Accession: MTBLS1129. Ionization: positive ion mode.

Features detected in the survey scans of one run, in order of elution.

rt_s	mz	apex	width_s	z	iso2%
394	281.659	5.5e3	2	-	-
394	272.933	4.8e3	3	-	-
395	217.104	5.0e3	5	-	-
396	414.358	8.7e3	3	1	-
396	252.640	5.1e3	3	2	-
396	512.309	4.1e3	4	-	-
397	358.367	6.3e3	3	1	-
397	292.300	1.1e4	5	-	-
397	482.231	1.0e4	4	-	-
397	483.291	8.6e3	4	2	-
397	270.605	7.5e3	4	-	-
397	520.233	5.7e3	5	1	-
397	570.248	4.7e3	3	-	-
397	310.310	4.6e3	3	-	-
397	464.703	1.6e4	3	-	-
397	243.644	1.1e4	3	2	-
397	530.361	9.4e3	4	1	-
397	441.208	7.0e3	4	-	-
397	565.256	6.2e3	3	1	-
398	273.663	1.2e4	4	-	-
398	443.247	9.2e3	5	-	-
398	430.388	4.9e3	9	1	-
398	528.336	4.2e3	3	-	-
398	570.353	2.1e4	3	1	7
398	780.510	6.0e3	4	1	-
398	525.310	5.2e3	2	2	-
398	293.662	2.5e4	3	2	-
398	854.585	4.2e3	4	1	-
399	253.633	8.1e3	3	-	-
399	507.364	8.1e3	3	-	-
399	272.656	7.4e3	3	-	-
399	309.277	7.4e3	4	-	-
399	463.211	4.1e3	4	-	-
399	450.297	1.1e4	3	1	-
399	490.286	6.7e3	3	1	-
399	490.291	6.2e3	3	-	-
399	125.083	6.2e3	3	-	-
399	736.489	7.5e3	2	1	-
400	810.558	7.3e3	4	1	24
400	272.933	4.6e3	22	-	-
400	605.551	4.5e3	21	-	-
400	594.311	5.6e3	3	-	-
401	275.155	6.9e3	3	-	-
401	766.531	1.1e4	4	1	-
401	184.002	8.0e3	31	-	-
401	283.661	4.6e3	3	-	-
402	722.504	1.7e4	4	1	10
402	692.457	7.1e3	5	1	14
402	389.222	4.2e3	4	-	-
402	349.295	1.9e4	3	-	-
402	284.226	1.8e4	4	1	-
402	394.353	7.4e3	3	1	-
402	343.222	6.5e3	4	1	-
402	350.325	3.0e4	4	1	-
402	284.230	1.8e4	4	1	-
402	151.096	7.8e3	3	-	-
402	343.226	6.3e3	4	1	-
402	761.587	4.8e3	9	-	-
403	464.534	2.6e4	4	1	-
403	228.233	9.5e3	4	-	-
403	683.433	5.0e3	5	1	-
403	594.378	4.9e3	4	-	-
403	426.357	6.4e3	4	-	-
404	678.479	2.2e4	4	1	9
404	272.936	4.7e3	7	-	-
404	474.294	4.4e3	5	-	-
404	245.638	4.1e3	5	-	-
404	648.433	6.7e3	4	1	-
404	634.453	3.0e4	4	1	7
404	639.410	6.5e3	4	1	-
404	261.127	4.5e3	6	-	-
405	590.426	2.9e4	5	1	-
405	595.380	8.2e3	5	1	-
406	604.412	5.9e3	5	1	-
406	115.963	8.7e3	162	1	-
407	546.400	2.3e4	4	1	-
407	551.356	7.8e3	5	1	-
407	234.037	4.4e3	4	-	-
408	490.331	2.8e4	3	1	5
408	502.374	1.5e4	5	1	-
408	536.370	8.5e3	3	-	-
408	560.384	5.3e3	3	1	-
408	232.927	4.1e3	15	-	-
408	536.375	7.8e3	4	-	-
409	507.329	1.1e4	5	1	-
409	463.303	1.0e4	5	-	-
409	458.348	6.4e3	5	1	-
409	360.363	1.4e4	3	1	-
409	605.550	4.4e3	11	-	-
409	419.276	9.7e3	5	-	-
409	375.249	7.9e3	9	1	-
410	399.770	4.5e3	51	-	-
410	428.584	9.0e3	2	-	-
410	516.360	4.9e3	2	-	-
410	474.295	9.5e3	3	1	-
410	337.103	4.8e3	20	-	-
411	245.638	7.9e3	4	2	-
411	447.217	4.1e3	4	-	-
411	574.386	6.0e3	4	1	-
412	125.086	7.3e3	3	-	-
412	260.641	2.0e4	3	-	-
412	261.137	7.7e3	4	-	-
413	504.307	2.5e4	3	1	-
413	520.277	1.1e4	4	-	-
414	547.353	8.7e3	2	-	-
414	490.328	4.7e3	5	-	-
414	608.320	9.2e3	4	1	-
414	312.362	9.2e3	3	-	-
414	524.602	6.4e3	3	-	-
414	323.640	4.5e3	4	2	-
415	625.393	6.5e3	17	-	-
415	450.286	4.8e3	5	-	-
415	400.376	7.6e3	3	1	-
416	239.966	5.8e3	8	-	-
416	229.141	5.5e3	41	-	-
417	185.114	6.7e3	31	-	-
418	480.403	1.1e4	4	1	-
418	478.330	5.7e3	4	-	-
418	309.203	1.3e4	3	-	-
418	125.082	8.2e3	6	-	-
418	297.237	4.3e3	4	-	-
418	437.195	4.2e3	6	-	-
418	225.911	1.0e4	32	-	-
418	605.553	4.8e3	3	-	-
419	217.104	6.9e3	24	-	-
419	413.268	5.0e3	18	-	-
419	472.361	4.8e3	5	-	-
419	450.291	4.6e3	10	-	-
420	387.205	7.7e3	3	1	-
420	285.241	1.7e4	4	-	-
420	441.190	8.4e3	4	1	-
420	403.231	5.1e3	4	-	-
420	425.426	4.2e3	2	-	-
420	782.567	2.1e4	3	1	14
420	448.291	1.3e4	3	-	-
420	808.581	8.6e3	3	1	-
420	725.551	8.1e3	3	-	-
420	550.386	7.5e3	3	-	-
420	583.267	7.2e3	4	1	-
420	810.591	5.9e3	2	-	-
420	411.762	5.6e3	3	2	-
420	620.196	4.4e3	4	1	62
420	329.159	4.1e3	3	-	-
420	605.247	4.1e3	4	-	-
421	198.939	1.4e4	2	-	-
421	338.340	1.2e4	2	-	-
421	167.987	4.6e3	18	-	-
421	269.643	2.4e4	4	-	-
421	566.275	2.0e4	3	1	-
421	588.262	6.8e3	4	-	-
421	529.255	5.8e3	3	2	-
421	302.617	5.6e3	4	-	-
421	512.285	4.8e3	3	2	-
421	461.264	2.7e4	4	1	7
421	310.309	2.4e4	4	1	-
421	538.247	2.4e4	4	1	38
421	504.536	1.5e4	3	-	-
421	483.949	1.2e4	3	-	-
421	518.253	1.2e4	4	1	-
421	273.163	1.2e4	5	-	-
421	399.215	1.2e4	4	-	-
421	370.366	1.1e4	4	1	-
421	464.535	9.4e3	3	-	-
421	520.771	6.6e3	3	1	-
421	493.810	6.4e3	3	1	-
421	271.984	5.5e3	3	-	-
421	279.612	4.9e3	3	-	-
421	760.928	4.6e3	3	2	-
422	963.641	1.7e4	3	1	14
422	421.269	1.1e4	30	1	-
422	500.243	9.0e3	5	-	-
422	985.612	7.8e3	4	1	27
422	290.140	6.8e3	5	-	-
422	459.218	4.2e3	4	-	-
422	110.006	6.5e3	3	-	-
422	781.950	4.8e3	3	1	-
422	177.957	4.8e3	7	-	-
422	273.670	9.3e3	5	2	-
422	468.441	2.3e4	3	1	-
422	646.278	2.1e4	4	1	-
422	531.311	9.9e3	3	2	-
422	541.294	9.6e3	3	2	-
422	500.801	4.1e3	3	-	-
423	526.042	2.9e4	2	-	-
423	546.778	2.6e4	3	-	-
423	514.332	1.6e4	4	2	-
423	627.475	1.1e4	3	1	-
423	184.072	1.1e4	4	-	-
423	294.192	1.0e4	3	-	-
423	808.536	6.4e3	1	2	-
423	794.992	4.5e3	3	2	-
423	294.187	1.1e4	4	2	-
423	552.332	1.0e4	3	2	-
423	535.356	9.4e3	3	2	-
423	805.028	7.7e3	3	2	-
423	311.165	7.2e3	4	-	-
423	805.523	6.0e3	3	-	-
423	808.023	5.5e3	3	-	-
423	546.899	5.5e3	3	-	-
423	528.913	5.1e3	2	-	-
